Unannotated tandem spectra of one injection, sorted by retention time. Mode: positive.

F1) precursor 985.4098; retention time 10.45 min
985.4077 -- 100; 603.5255 -- 1; 601.5145 -- 1; 103.1310 -- 1; 102.1288 -- 25; 100.1152 -- 2; 89.1151 -- 1; 88.1134 -- 11

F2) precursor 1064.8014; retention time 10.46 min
979.7978 -- 6; 906.7590 -- 100; 905.7487 -- 10; 445.1189 -- 12; 429.0753 -- 6; 372.0966 -- 7; 371.1042 -- 10; 355.0801 -- 6; 355.0676 -- 14; 281.0487 -- 8

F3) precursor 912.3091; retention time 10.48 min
912.3090 -- 100; 905.7570 -- 43; 895.7667 -- 11; 639.5419 -- 8; 613.5271 -- 10; 610.8774 -- 16; 609.8738 -- 17; 608.8548 -- 19; 607.8525 -- 22; 591.5320 -- 29

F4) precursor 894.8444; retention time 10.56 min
894.8423 -- 100; 877.7258 -- 1; 859.7100 -- 1; 834.7684 -- 3; 623.5130 -- 1; 578.5204 -- 3; 577.5296 -- 1; 551.4939 -- 2; 550.4902 -- 1; 88.1139 -- 13

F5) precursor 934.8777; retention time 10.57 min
934.8743 -- 100; 931.8915 -- 1; 102.1295 -- 32; 100.1134 -- 1; 88.1133 -- 1; 74.0973 -- 1

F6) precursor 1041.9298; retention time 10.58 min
1041.9310 -- 100; 907.7795 -- 5; 883.7570 -- 15; 881.7530 -- 3; 673.5940 -- 9; 369.3535 -- 26; 287.2809 -- 1; 243.2033 -- 1; 135.1159 -- 2

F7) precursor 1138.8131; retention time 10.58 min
1138.8125 -- 100; 445.1167 -- 7; 430.0913 -- 4; 429.0872 -- 9; 372.1021 -- 6; 371.1027 -- 18; 356.0743 -- 7; 355.0706 -- 18; 341.0190 -- 5; 281.0488 -- 6

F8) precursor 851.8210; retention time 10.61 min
606.5513 -- 5; 580.5358 -- 7; 579.5294 -- 3; 578.5202 -- 100; 577.5173 -- 49; 552.5045 -- 70; 551.5008 -- 37; 550.4882 -- 9; 549.4838 -- 5

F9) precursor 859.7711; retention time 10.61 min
859.7693 -- 100; 758.5557 -- 2; 603.5328 -- 23; 586.5277 -- 2; 579.5328 -- 12; 577.5171 -- 44; 575.5174 -- 3; 575.4964 -- 3; 563.5405 -- 2; 529.4949 -- 2

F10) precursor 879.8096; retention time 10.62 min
879.8070 -- 100; 606.5426 -- 22; 605.5382 -- 19; 604.5352 -- 12; 582.5415 -- 5; 581.5369 -- 7; 580.5281 -- 26; 579.5242 -- 30; 578.5188 -- 23; 577.5121 -- 12

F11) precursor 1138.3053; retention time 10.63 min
1138.3096 -- 100; 445.1158 -- 20; 429.0721 -- 10; 371.0988 -- 36; 355.0640 -- 29; 342.0078 -- 9; 341.0213 -- 9; 341.0096 -- 9; 295.1105 -- 13; 281.0519 -- 16

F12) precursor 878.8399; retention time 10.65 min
605.5425 -- 89; 604.5352 -- 43; 603.5331 -- 11; 581.5380 -- 16; 580.5376 -- 15; 579.5262 -- 100; 578.5195 -- 62; 577.5137 -- 70; 576.5038 -- 16; 575.4983 -- 5

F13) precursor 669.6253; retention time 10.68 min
669.6259 -- 60; 372.3614 -- 48; 371.3580 -- 100; 370.3537 -- 81; 369.3510 -- 24; 162.1361 -- 2; 161.1317 -- 2; 148.1193 -- 2; 147.1163 -- 2

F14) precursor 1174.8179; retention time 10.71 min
1174.8232 -- 100; 1140.0161 -- 7; 503.1210 -- 5; 446.1024 -- 5; 445.1162 -- 8; 429.0896 -- 17; 372.0993 -- 8; 371.1018 -- 11; 341.0161 -- 8; 281.0572 -- 6

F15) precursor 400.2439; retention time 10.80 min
383.3679 -- 11; 271.1506 -- 5; 159.0782 -- 5; 88.1134 -- 100

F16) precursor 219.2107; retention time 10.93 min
219.2098 -- 12; 203.1450 -- 2; 159.0335 -- 43; 158.9978 -- 12; 158.0101 -- 2; 118.0917 -- 2; 107.0873 -- 5; 98.9766 -- 100; 71.9537 -- 2; 54.9898 -- 5

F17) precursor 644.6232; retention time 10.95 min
644.6234 -- 26; 627.4672 -- 3; 459.2797 -- 44; 371.3573 -- 87; 370.3549 -- 100; 369.3528 -- 36; 260.2443 -- 3; 221.1365 -- 3; 177.1130 -- 6; 133.0864 -- 7

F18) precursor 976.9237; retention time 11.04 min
976.9183 -- 100; 88.1136 -- 11

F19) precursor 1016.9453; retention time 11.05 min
1016.9471 -- 100; 931.7554 -- 1; 760.6343 -- 1; 603.5258 -- 1; 102.1285 -- 6; 100.1136 -- 2

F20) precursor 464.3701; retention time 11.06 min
464.3747 -- 83; 447.1320 -- 13; 431.0804 -- 22; 429.0797 -- 13; 343.0149 -- 16; 341.0121 -- 18; 207.0324 -- 9; 147.0682 -- 8; 88.1121 -- 26; 74.0985 -- 100

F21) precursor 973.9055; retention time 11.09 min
956.8594 -- 10; 700.6322 -- 10; 676.6353 -- 24; 675.6282 -- 9; 674.6160 -- 100; 673.6057 -- 29; 604.5378 -- 36; 603.5357 -- 25; 602.5234 -- 16; 576.4922 -- 10

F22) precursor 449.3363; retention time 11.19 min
389.0529 -- 7; 388.9644 -- 4; 387.0820 -- 5; 366.2142 -- 6; 362.1730 -- 4; 350.3548 -- 5; 337.1619 -- 5; 102.1281 -- 10; 88.1139 -- 9; 59.0634 -- 100

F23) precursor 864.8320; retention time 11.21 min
864.8287 -- 100; 847.8076 -- 15; 619.6008 -- 4; 605.5530 -- 4; 593.5812 -- 11; 591.5684 -- 88; 579.5357 -- 5; 577.5159 -- 20; 565.5525 -- 71; 563.5373 -- 18

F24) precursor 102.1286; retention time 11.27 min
102.1289 -- 100; 74.0986 -- 8; 72.0827 -- 3; 60.0843 -- 41; 60.0478 -- 48; 59.8997 -- 1; 58.0680 -- 13; 57.0734 -- 2

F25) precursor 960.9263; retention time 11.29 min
943.8648 -- 5; 689.6423 -- 5; 687.6259 -- 41; 663.6266 -- 55; 661.6105 -- 100; 659.5948 -- 28; 631.5621 -- 3; 603.5331 -- 76; 577.5182 -- 2; 575.5013 -- 40

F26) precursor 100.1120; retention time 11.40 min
100.1144 -- 90; 83.0877 -- 78; 58.0684 -- 3; 55.0577 -- 100; 53.0418 -- 3

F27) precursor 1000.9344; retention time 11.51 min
1000.9200 -- 100; 983.9037 -- 2; 942.8460 -- 1; 727.6566 -- 2; 703.6561 -- 13; 701.6431 -- 15; 699.6270 -- 1; 603.5305 -- 3; 601.5172 -- 10; 575.5044 -- 2

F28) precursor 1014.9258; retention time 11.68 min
1014.9362 -- 100; 743.7008 -- 2; 741.6723 -- 5; 717.6733 -- 13; 715.6555 -- 21; 713.6455 -- 4; 603.5306 -- 4; 601.5208 -- 9; 577.5151 -- 4; 575.5020 -- 4

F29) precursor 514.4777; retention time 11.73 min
514.4816 -- 100; 497.3874 -- 9; 497.3637 -- 5; 413.2664 -- 64; 329.2075 -- 5; 327.1994 -- 4; 133.0874 -- 5; 116.1431 -- 5; 102.1272 -- 6; 88.1135 -- 99

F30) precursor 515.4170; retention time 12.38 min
515.4164 -- 100; 455.2242 -- 12; 437.2086 -- 4; 414.2686 -- 7; 413.2679 -- 4; 329.2148 -- 19; 143.0169 -- 13; 115.0223 -- 2; 102.1292 -- 8; 88.1135 -- 17

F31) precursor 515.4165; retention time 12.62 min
515.4166 -- 100; 455.2217 -- 14; 437.2086 -- 4; 414.2696 -- 7; 413.2683 -- 4; 329.2138 -- 17; 143.0166 -- 17; 102.1286 -- 9; 89.1156 -- 2; 88.1134 -- 18

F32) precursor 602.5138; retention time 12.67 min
585.4520 -- 8; 567.4245 -- 5; 555.2602 -- 4; 537.2535 -- 6; 525.2173 -- 9; 417.2602 -- 18; 416.2590 -- 13; 212.1182 -- 18; 89.0604 -- 4; 88.1134 -- 100

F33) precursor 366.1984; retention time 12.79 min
366.1978 -- 26; 279.0934 -- 100; 203.0520 -- 2; 201.0465 -- 11; 88.1134 -- 49

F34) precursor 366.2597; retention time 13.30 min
279.0938 -- 100; 201.0468 -- 11; 88.1136 -- 59

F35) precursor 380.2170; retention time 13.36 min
380.2136 -- 65; 363.3089 -- 9; 319.9887 -- 5; 301.8747 -- 5; 279.0934 -- 64; 259.9417 -- 14; 201.0464 -- 7; 195.1221 -- 11; 102.1285 -- 100; 88.1142 -- 13

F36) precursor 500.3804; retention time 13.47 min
500.3732 -- 100; 483.3531 -- 12; 465.4315 -- 3; 465.2880 -- 12; 415.2718 -- 5; 380.1717 -- 4; 357.1454 -- 5; 196.9758 -- 2; 102.1291 -- 34; 88.1134 -- 9

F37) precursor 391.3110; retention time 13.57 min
279.1597 -- 7; 261.1487 -- 2; 167.0343 -- 12; 149.0238 -- 100; 113.1333 -- 2; 71.0878 -- 3

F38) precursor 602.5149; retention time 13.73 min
585.4368 -- 8; 585.3990 -- 3; 525.2255 -- 6; 417.2615 -- 13; 416.2564 -- 13; 384.3179 -- 4; 212.1203 -- 14; 133.0851 -- 5; 89.0613 -- 3; 88.1136 -- 100

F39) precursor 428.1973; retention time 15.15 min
428.1989 -- 59; 367.9901 -- 5; 367.9604 -- 7; 345.9837 -- 7; 343.1408 -- 3; 338.8523 -- 8; 238.9707 -- 5; 102.1288 -- 100; 100.1136 -- 7; 88.1138 -- 65

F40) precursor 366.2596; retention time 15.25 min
366.2626 -- 17; 279.0934 -- 100; 201.0468 -- 12; 88.1132 -- 61

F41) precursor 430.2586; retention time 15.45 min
370.0286 -- 3; 370.0014 -- 3; 369.9474 -- 3; 344.9832 -- 14; 329.0089 -- 7; 262.9781 -- 6; 103.1323 -- 3; 102.1290 -- 100; 100.1129 -- 4; 88.1136 -- 67

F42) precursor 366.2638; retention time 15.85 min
366.2639 -- 12; 279.0934 -- 100; 203.0549 -- 2; 201.0459 -- 11; 88.1131 -- 62

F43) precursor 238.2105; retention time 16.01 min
238.2123 -- 13; 221.1468 -- 9; 196.1458 -- 10; 196.1083 -- 5; 179.1522 -- 3; 154.0983 -- 5; 137.0348 -- 3; 112.0504 -- 3; 88.1134 -- 100; 84.0824 -- 6

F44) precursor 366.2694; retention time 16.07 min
366.2642 -- 14; 279.0930 -- 100; 201.0465 -- 11; 88.1132 -- 54

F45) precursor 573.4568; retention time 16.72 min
573.4629 -- 100; 556.4233 -- 2; 522.3145 -- 2; 513.2567 -- 4; 513.2363 -- 6; 513.1865 -- 4; 453.1791 -- 4; 415.2734 -- 5; 356.2902 -- 2; 59.0636 -- 16

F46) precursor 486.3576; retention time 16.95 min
486.3537 -- 100; 426.0411 -- 2; 413.2654 -- 2; 401.1546 -- 2; 399.2552 -- 2; 399.2397 -- 1; 132.1418 -- 1; 102.1290 -- 2; 88.1135 -- 35; 59.0623 -- 2

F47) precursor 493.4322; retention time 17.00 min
476.2984 -- 2; 103.1321 -- 26; 102.1288 -- 100; 60.0834 -- 2

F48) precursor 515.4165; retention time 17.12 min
515.4174 -- 100; 455.2199 -- 9; 437.2164 -- 3; 414.2710 -- 9; 413.2668 -- 5; 329.2140 -- 14; 143.0167 -- 16; 125.1058 -- 2; 102.1289 -- 9; 88.1138 -- 16

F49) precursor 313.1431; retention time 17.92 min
313.1428 -- 50; 296.1846 -- 3; 253.0066 -- 3; 239.0681 -- 5; 234.8848 -- 5; 212.1370 -- 3; 205.0864 -- 29; 149.0240 -- 100; 121.0285 -- 3; 91.0558 -- 73

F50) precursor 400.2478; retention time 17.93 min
400.2490 -- 51; 340.0204 -- 2; 339.9728 -- 13; 338.9638 -- 2; 279.9393 -- 2; 257.9710 -- 6; 88.1136 -- 100; 88.0777 -- 3; 74.0975 -- 2

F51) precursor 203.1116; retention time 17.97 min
203.1138 -- 34; 161.0656 -- 4; 143.0552 -- 93; 143.0305 -- 4; 143.0180 -- 9; 111.0030 -- 3; 101.0092 -- 70; 82.9990 -- 100

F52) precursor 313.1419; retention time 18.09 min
296.2013 -- 5; 296.1620 -- 3; 294.8845 -- 4; 253.1352 -- 3; 253.0578 -- 4; 252.9879 -- 4; 239.0685 -- 11; 205.0867 -- 32; 149.0236 -- 100; 91.0556 -- 72

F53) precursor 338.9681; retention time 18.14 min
338.9685 -- 100; 256.9648 -- 58; 219.0880 -- 8; 219.0528 -- 23; 219.0165 -- 16; 218.9347 -- 11; 174.9390 -- 9; 159.0321 -- 13; 158.9964 -- 39; 98.9757 -- 25

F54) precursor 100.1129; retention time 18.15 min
100.1135 -- 88; 83.0870 -- 78; 55.0573 -- 100; 53.0414 -- 3

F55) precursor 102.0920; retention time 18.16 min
102.0909 -- 60; 74.0983 -- 2; 60.0835 -- 60; 60.0472 -- 100; 58.0682 -- 3

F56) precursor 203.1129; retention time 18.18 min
203.1111 -- 47; 186.1135 -- 4; 162.0064 -- 3; 161.0642 -- 7; 143.0548 -- 100; 143.0341 -- 3; 143.0186 -- 12; 102.0933 -- 5; 101.0091 -- 65; 82.9988 -- 94

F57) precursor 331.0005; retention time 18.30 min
331.0029 -- 100; 314.1430 -- 84; 252.9935 -- 52; 176.9865 -- 40; 174.9871 -- 23; 150.0293 -- 27; 149.0245 -- 26; 98.9842 -- 85; 92.0580 -- 23; 91.0566 -- 26

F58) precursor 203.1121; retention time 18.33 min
203.1094 -- 39; 161.9704 -- 4; 161.0892 -- 4; 161.0724 -- 3; 143.0546 -- 82; 143.0222 -- 10; 123.0814 -- 6; 102.0927 -- 6; 101.0090 -- 77; 82.9990 -- 100

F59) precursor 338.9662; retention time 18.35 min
338.9666 -- 100; 256.9648 -- 63; 219.0889 -- 8; 219.0526 -- 8; 218.9405 -- 8; 180.9809 -- 9; 174.9365 -- 7; 159.0334 -- 9; 158.9967 -- 40; 98.9765 -- 30

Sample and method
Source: Rattus norvegicus
Method: RP LC-QTOF
Material: plasma
Title: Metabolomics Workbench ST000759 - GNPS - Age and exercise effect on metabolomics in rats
